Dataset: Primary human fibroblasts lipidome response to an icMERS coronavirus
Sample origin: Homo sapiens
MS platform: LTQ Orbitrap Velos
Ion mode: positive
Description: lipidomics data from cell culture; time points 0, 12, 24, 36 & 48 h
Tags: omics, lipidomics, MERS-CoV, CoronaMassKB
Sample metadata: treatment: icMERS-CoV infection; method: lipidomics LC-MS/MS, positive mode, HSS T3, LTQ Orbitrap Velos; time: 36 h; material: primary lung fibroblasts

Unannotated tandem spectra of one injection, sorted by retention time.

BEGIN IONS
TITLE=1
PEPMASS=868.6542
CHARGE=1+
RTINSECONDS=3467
683.702 100
810.704 49
685.579 15
504.401 10
809.622 10
808.663 10
783.670 9
850.761 9
586.421 7
727.741 6
END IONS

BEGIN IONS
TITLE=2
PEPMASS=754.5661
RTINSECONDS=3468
390.309 100
613.516 84
164.008 80
391.312 67
571.468 61
146.982 58
591.534 52
184.074 51
711.495 44
389.306 41
695.505 38
120.966 19
364.261 15
549.474 14
365.265 14
549.543 10
267.288 8
366.266 7
END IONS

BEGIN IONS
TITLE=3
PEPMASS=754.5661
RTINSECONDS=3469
365.296 100
364.322 78
390.348 52
366.280 47
391.340 37
736.664 29
389.342 26
695.585 20
613.629 12
735.682 9
711.578 8
267.245 4
END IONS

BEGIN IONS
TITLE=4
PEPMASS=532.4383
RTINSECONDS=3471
515.360 100
514.319 15
391.244 10
332.318 8
497.579 7
485.022 5
474.574 5
END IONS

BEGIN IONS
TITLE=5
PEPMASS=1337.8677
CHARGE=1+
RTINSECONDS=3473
1319.981 100
971.847 78
1116.977 59
954.879 47
630.830 46
786.854 46
1133.973 38
970.765 24
1131.797 23
552.835 22
1134.930 17
970.099 14
1157.950 14
734.855 12
973.042 11
808.682 11
673.611 11
771.934 8
END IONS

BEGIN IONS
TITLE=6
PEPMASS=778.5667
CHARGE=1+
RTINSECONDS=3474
393.378 100
392.402 71
390.363 50
760.710 45
394.365 43
386.375 38
387.367 23
389.389 21
385.358 20
759.738 15
637.694 5
END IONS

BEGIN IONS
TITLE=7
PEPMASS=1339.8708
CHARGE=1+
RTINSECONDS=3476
787.946 100
1058.044 74
786.777 71
760.792 65
631.835 49
974.083 46
1137.089 42
973.181 34
997.862 34
929.977 33
714.230 30
1055.868 29
782.782 29
1304.479 28
1119.069 26
1031.713 25
1117.794 24
1260.141 24
END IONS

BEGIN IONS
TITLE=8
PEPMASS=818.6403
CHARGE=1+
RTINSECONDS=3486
633.704 100
184.005 37
760.766 32
759.647 19
677.723 13
775.693 10
504.454 5
695.623 4
END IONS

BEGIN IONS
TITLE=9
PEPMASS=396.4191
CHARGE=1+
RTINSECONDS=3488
378.373 100
379.341 68
327.164 16
354.290 11
139.170 7
295.179 5
385.247 5
175.222 5
336.296 5
END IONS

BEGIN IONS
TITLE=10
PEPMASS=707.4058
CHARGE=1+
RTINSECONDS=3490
184.040 100
351.390 94
322.069 32
333.396 29
690.524 29
689.914 13
184.990 8
688.728 4
END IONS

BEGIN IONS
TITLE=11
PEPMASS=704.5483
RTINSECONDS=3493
365.340 100
364.381 74
366.334 50
686.678 30
340.376 28
339.363 18
341.357 16
184.045 14
391.379 13
685.690 13
390.313 8
392.369 7
END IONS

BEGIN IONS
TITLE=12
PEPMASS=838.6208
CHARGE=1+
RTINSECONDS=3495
184.042 100
185.016 23
715.615 11
186.069 7
653.723 6
391.323 5
END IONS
